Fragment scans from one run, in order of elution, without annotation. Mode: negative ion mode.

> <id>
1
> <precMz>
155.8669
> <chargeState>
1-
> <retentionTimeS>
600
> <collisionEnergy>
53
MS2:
mz[155.8669]=100
mz[129.7715]=57
mz[115.4429]=49
mz[99.4352]=45
mz[52.4023]=41
mz[108.7800]=39

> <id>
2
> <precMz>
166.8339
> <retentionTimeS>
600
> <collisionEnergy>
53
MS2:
mz[166.8343]=100
mz[163.4599]=11
mz[163.9996]=11
mz[130.7453]=11
mz[97.3043]=11
mz[90.3162]=10
mz[58.9279]=9

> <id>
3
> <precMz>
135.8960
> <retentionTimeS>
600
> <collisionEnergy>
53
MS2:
mz[135.8962]=100
mz[75.0090]=95
mz[76.0123]=76
mz[100.9270]=73
mz[95.0802]=31
mz[89.0237]=31
mz[54.0751]=28

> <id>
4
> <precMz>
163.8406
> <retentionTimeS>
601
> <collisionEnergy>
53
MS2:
mz[163.8408]=100
mz[97.0893]=16
mz[133.9009]=14
mz[79.0787]=12
mz[51.0195]=11

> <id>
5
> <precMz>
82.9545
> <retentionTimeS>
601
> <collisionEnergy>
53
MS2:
mz[82.9545]=100
mz[66.9592]=12
mz[69.9932]=4
mz[69.2280]=4
mz[55.8882]=4
mz[64.8427]=4
mz[51.3143]=3

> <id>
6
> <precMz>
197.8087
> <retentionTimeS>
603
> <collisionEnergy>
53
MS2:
mz[162.8403]=100
mz[197.8088]=45
mz[160.8433]=36
mz[72.9432]=3
mz[91.9747]=1

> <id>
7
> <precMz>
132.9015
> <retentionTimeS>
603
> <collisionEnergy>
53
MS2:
mz[132.9014]=100
mz[115.0051]=93
mz[71.0138]=85
mz[97.9324]=36
mz[66.9175]=35
mz[50.9244]=29

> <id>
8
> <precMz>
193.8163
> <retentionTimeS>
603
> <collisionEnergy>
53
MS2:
mz[70.9462]=100
mz[87.9733]=25
mz[158.8477]=24
mz[193.8156]=10
mz[150.8186]=6
mz[112.9205]=6
mz[65.9209]=5
mz[65.0113]=5

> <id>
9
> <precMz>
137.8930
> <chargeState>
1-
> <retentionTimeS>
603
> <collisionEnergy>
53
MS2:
mz[137.8926]=100
mz[77.1023]=75
mz[131.1247]=66
mz[122.9123]=64
mz[97.9962]=63

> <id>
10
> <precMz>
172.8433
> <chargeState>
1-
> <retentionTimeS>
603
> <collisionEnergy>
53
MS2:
mz[93.0354]=100
mz[135.4738]=82
mz[55.5013]=64
mz[58.3487]=58
mz[59.1283]=54

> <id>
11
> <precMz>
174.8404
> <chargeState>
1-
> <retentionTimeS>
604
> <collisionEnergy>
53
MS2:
mz[87.0094]=100
mz[91.9737]=63
mz[126.8504]=53
mz[74.0309]=51
mz[60.0150]=49
mz[62.9128]=48

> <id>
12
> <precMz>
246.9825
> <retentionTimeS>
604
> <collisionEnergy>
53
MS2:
mz[70.9461]=100
mz[87.9734]=46
mz[243.0536]=28
mz[135.0765]=28
mz[58.0480]=21

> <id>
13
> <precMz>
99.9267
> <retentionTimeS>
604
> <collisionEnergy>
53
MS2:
mz[99.9267]=100
mz[97.6405]=27
mz[56.2309]=26
mz[75.1841]=26
mz[63.5296]=25
mz[63.2034]=22

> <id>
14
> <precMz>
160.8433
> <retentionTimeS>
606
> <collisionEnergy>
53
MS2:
mz[160.8433]=100
mz[71.0140]=3
mz[85.0299]=1
mz[129.0600]=1
mz[143.1428]=1

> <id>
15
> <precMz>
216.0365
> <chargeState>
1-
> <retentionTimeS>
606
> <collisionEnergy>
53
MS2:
mz[216.0369]=100
mz[91.9741]=69
mz[187.2308]=34
mz[171.6962]=34
mz[128.7135]=31
mz[141.6424]=31
mz[61.3480]=26
mz[62.5486]=26

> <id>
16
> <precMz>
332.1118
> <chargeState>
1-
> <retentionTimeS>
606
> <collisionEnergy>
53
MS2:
mz[215.0341]=100
mz[184.3579]=37
mz[87.0871]=27

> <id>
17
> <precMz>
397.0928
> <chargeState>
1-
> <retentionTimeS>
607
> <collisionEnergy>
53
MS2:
mz[217.0300]=100
mz[391.6759]=9
mz[301.7326]=9
mz[96.0521]=8

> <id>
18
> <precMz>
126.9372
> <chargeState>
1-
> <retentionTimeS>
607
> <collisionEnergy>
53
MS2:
mz[82.9465]=100
mz[80.1834]=22
mz[97.5295]=22
mz[88.4964]=21
mz[54.7993]=20
mz[70.0181]=19
mz[77.1980]=19
mz[57.0759]=19

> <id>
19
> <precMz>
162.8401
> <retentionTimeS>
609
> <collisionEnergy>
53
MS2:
mz[162.8402]=100
mz[125.0687]=1
mz[159.9357]=1

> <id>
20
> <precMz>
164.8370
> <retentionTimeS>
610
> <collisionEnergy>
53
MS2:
mz[164.8371]=100
mz[91.9749]=5
mz[130.8591]=5
mz[55.7674]=4
mz[66.3605]=3
mz[52.1118]=3

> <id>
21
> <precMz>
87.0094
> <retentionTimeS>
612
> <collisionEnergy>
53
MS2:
mz[87.0093]=100
mz[72.9933]=12
mz[59.0137]=10
mz[74.3346]=4
mz[66.6429]=4
mz[51.2234]=4
mz[56.5105]=4
mz[67.2171]=4
mz[70.5805]=4
mz[74.4861]=4

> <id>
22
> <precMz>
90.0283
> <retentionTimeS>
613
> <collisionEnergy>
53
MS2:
mz[90.0284]=100
mz[60.0170]=9
mz[72.0172]=6
mz[59.0137]=5
mz[77.0070]=3
mz[52.0603]=3
mz[72.8868]=3

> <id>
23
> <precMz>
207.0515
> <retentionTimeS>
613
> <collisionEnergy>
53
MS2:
mz[87.0093]=100
mz[195.1164]=100
mz[164.1120]=87
mz[178.7972]=78

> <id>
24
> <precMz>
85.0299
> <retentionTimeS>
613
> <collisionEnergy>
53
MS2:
mz[55.0188]=100
mz[57.0345]=63
mz[85.0301]=61

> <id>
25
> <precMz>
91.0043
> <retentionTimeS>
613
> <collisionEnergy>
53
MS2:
mz[57.5147]=100
mz[51.7317]=100
mz[54.0473]=96
mz[77.4264]=95
mz[62.5546]=95

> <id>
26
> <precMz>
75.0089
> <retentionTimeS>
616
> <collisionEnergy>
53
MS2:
mz[75.0090]=100
mz[72.9931]=8
mz[72.6390]=3

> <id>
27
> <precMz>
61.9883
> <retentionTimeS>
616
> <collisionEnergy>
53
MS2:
mz[61.9883]=100

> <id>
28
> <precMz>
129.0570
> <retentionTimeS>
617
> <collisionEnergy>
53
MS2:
mz[84.9438]=100
mz[129.0575]=61
mz[66.4655]=49
mz[91.9740]=46
mz[60.4508]=41
mz[52.3635]=40

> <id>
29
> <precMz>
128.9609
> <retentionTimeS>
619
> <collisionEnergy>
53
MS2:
mz[84.9436]=100
mz[91.9732]=61
mz[58.2376]=36
mz[53.3740]=34
mz[54.6560]=30
mz[58.4910]=30

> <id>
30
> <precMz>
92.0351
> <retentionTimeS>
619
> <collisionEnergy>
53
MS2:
mz[92.0353]=100
mz[61.0148]=10
mz[69.8700]=10

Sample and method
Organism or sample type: Rattus norvegicus
Instrument: Thermo Q Exactive Orbitrap
Sample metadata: dose: 15 mg/kg/day; time: 3 weeks treatment; health: chronic social isolation (depression model); material: serum; treatment: fluoxetine; group: Chronic social isolation
Data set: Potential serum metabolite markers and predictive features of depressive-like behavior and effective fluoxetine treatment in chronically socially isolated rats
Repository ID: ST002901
